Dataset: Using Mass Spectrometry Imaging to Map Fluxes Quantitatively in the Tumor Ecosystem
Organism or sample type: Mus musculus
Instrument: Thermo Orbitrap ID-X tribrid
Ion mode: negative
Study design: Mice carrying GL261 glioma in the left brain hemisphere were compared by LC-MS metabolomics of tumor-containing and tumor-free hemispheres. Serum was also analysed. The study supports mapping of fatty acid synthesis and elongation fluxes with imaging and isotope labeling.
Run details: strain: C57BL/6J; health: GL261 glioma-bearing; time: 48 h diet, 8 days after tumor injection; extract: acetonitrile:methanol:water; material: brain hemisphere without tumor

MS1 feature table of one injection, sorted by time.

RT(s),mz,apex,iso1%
474,294.179,2.3e3,-
474,302.986,2.1e3,-
474,198.954,1.9e3,-
474,318.094,1.9e3,-
474,263.042,1.6e3,-
474,204.913,1.5e3,-
474,519.053,1.4e3,-
475,235.954,2.3e4,-
475,104.043,1.1e4,-
475,241.060,9.4e3,-
475,259.018,9.3e3,-
475,337.000,7.0e3,-
475,96.960,6.0e3,-
475,184.985,4.8e3,-
475,194.940,4.7e3,-
475,297.070,4.1e3,-
475,122.967,3.6e3,-
475,259.017,3.6e3,-
475,80.965,2.9e3,-
475,279.036,2.9e3,-
475,116.959,2.6e3,-
475,414.977,2.4e3,-
475,162.960,2.3e3,-
475,165.040,2.0e3,-
475,274.906,1.6e3,-
475,434.986,1.3e3,-
477,172.955,3.9e3,-
477,261.073,3.8e3,-
477,243.062,3.2e3,-
477,187.025,2.9e3,-
477,224.916,2.3e3,-
477,116.072,2.2e3,-
477,603.964,2.2e3,-
477,255.229,2.2e3,-
477,234.932,2.0e3,-
477,235.950,2.0e3,-
477,149.047,1.7e3,-
477,543.936,1.5e3,-
479,184.985,2.6e4,-
479,166.054,1.7e4,6
479,76.969,1.5e4,-
479,527.971,1.1e4,15
479,293.176,1.0e4,-
479,426.023,6.3e3,-
479,157.123,6.0e3,-
479,527.958,5.7e3,21
479,118.918,4.5e3,-
479,252.491,4.2e3,-
479,121.041,3.7e3,-
479,188.939,3.5e3,-
479,549.953,3.3e3,-
479,625.948,2.6e3,-
479,263.475,2.6e3,-
479,341.109,2.3e3,-
479,124.040,2.2e3,-
479,118.951,2.1e3,-
479,237.951,1.9e3,-
479,336.898,1.7e3,-
479,317.099,1.6e3,-
479,218.911,1.6e3,-
479,134.973,1.4e3,-
479,129.092,1.3e3,-
481,128.035,1.6e4,-
481,99.926,1.3e4,-
481,100.986,9.6e3,-
481,272.883,8.6e3,-
481,742.068,8.2e3,30
481,179.056,8.1e3,-
481,262.963,7.0e3,-
481,232.925,7.0e3,-
481,117.929,6.4e3,-
481,144.975,6.0e3,-
481,166.957,5.7e3,-
481,270.812,5.6e3,-
481,98.025,5.6e3,-
481,237.125,5.6e3,-
481,140.012,5.3e3,-
481,178.051,5.1e3,-
481,281.249,4.6e3,23
481,129.019,4.5e3,-
481,87.004,3.9e3,-
481,143.916,3.5e3,-
481,114.934,3.3e3,-
481,154.945,3.3e3,-
481,138.970,3.1e3,-
481,284.268,3.0e3,-
481,74.025,2.8e3,-
481,113.036,2.6e3,-
481,107.934,2.4e3,-
481,229.047,2.3e3,-
481,130.051,2.2e3,-
481,203.104,2.1e3,-
481,192.911,2.1e3,-
481,309.506,2.0e3,-
481,239.140,1.9e3,-
481,349.054,1.9e3,-
481,171.139,1.8e3,-
481,94.001,1.8e3,-
481,233.924,1.5e3,-
481,221.155,1.5e3,-
481,118.941,1.5e3,-
481,95.025,1.4e3,-
481,297.243,1.4e3,-
481,764.052,1.4e3,-
481,146.966,1.4e3,-
481,273.883,1.4e3,-
481,115.076,1.3e3,-
481,303.233,1.2e3,-
483,91.021,2.6e4,-
483,236.024,1.2e4,-
483,96.977,9.3e3,-
483,151.037,7.6e3,-
483,93.000,4.5e3,-
483,247.057,3.8e3,-
483,96.009,3.4e3,-
483,122.967,3.3e3,-
483,190.036,3.1e3,-
483,103.999,1.9e3,-
485,79.957,5.4e3,-
485,189.004,3.8e3,-
487,303.078,2.4e4,12
487,325.065,2.1e4,14
487,285.068,9.3e3,-
487,563.111,3.0e3,-
487,111.009,3.0e3,-
487,130.033,2.6e3,-
487,228.950,2.2e3,-
487,445.014,1.9e3,-
487,198.954,1.8e3,-
487,356.990,1.4e3,-
489,262.953,2.3e4,-
489,129.019,1.1e4,-
489,401.060,9.6e3,19
489,226.942,8.0e3,-
489,206.968,8.0e3,-
489,607.175,7.3e3,23
489,85.030,7.0e3,-
489,347.047,5.8e3,-
489,393.079,3.6e3,-
489,403.009,3.3e3,-
489,80.965,3.2e3,-
489,90.028,3.2e3,-
489,77.970,3.1e3,-
489,110.970,2.8e3,-
489,151.540,2.6e3,-
489,265.057,2.4e3,-
489,210.972,2.4e3,-
489,227.202,2.2e3,-
489,511.059,2.1e3,-
489,629.155,1.8e3,-
489,423.042,1.8e3,-
489,443.017,1.8e3,-
489,171.911,1.5e3,-
489,369.029,1.3e3,-
489,75.771,1.3e3,-
491,489.077,2.1e4,13
491,295.067,1.3e4,12
491,196.939,8.9e3,-
491,96.959,8.8e3,-
491,205.035,7.8e3,-
491,189.004,7.2e3,-
491,667.063,5.5e3,-
491,588.075,5.5e3,-
491,157.123,5.2e3,-
491,118.942,4.8e3,-
491,121.041,3.8e3,-
491,288.950,3.8e3,-
491,244.953,2.7e3,-
491,249.062,2.3e3,-
491,669.060,2.2e3,-
491,125.900,2.2e3,-
491,263.953,2.0e3,-
491,105.019,1.8e3,-
491,264.951,1.4e3,-
491,340.930,1.3e3,-
493,274.981,1.2e4,-
493,305.069,1.2e4,-
493,479.047,9.2e3,-
493,289.068,4.9e3,-
493,99.020,4.2e3,-
493,256.906,3.9e3,-
493,330.911,3.3e3,-
493,370.979,3.1e3,-
493,274.916,3.0e3,-
493,340.940,2.8e3,-
493,186.965,2.7e3,-
493,209.030,2.7e3,-
493,234.919,2.7e3,-
493,294.906,2.6e3,-
493,271.058,2.5e3,-
493,294.915,2.4e3,-
493,382.932,2.2e3,-
493,305.570,2.1e3,-
493,135.045,1.6e3,-
493,284.911,1.5e3,-
493,380.015,1.5e3,-
493,67.906,1.4e3,-
495,611.147,1.4e4,47
495,98.956,9.6e3,-
495,360.949,7.5e3,-
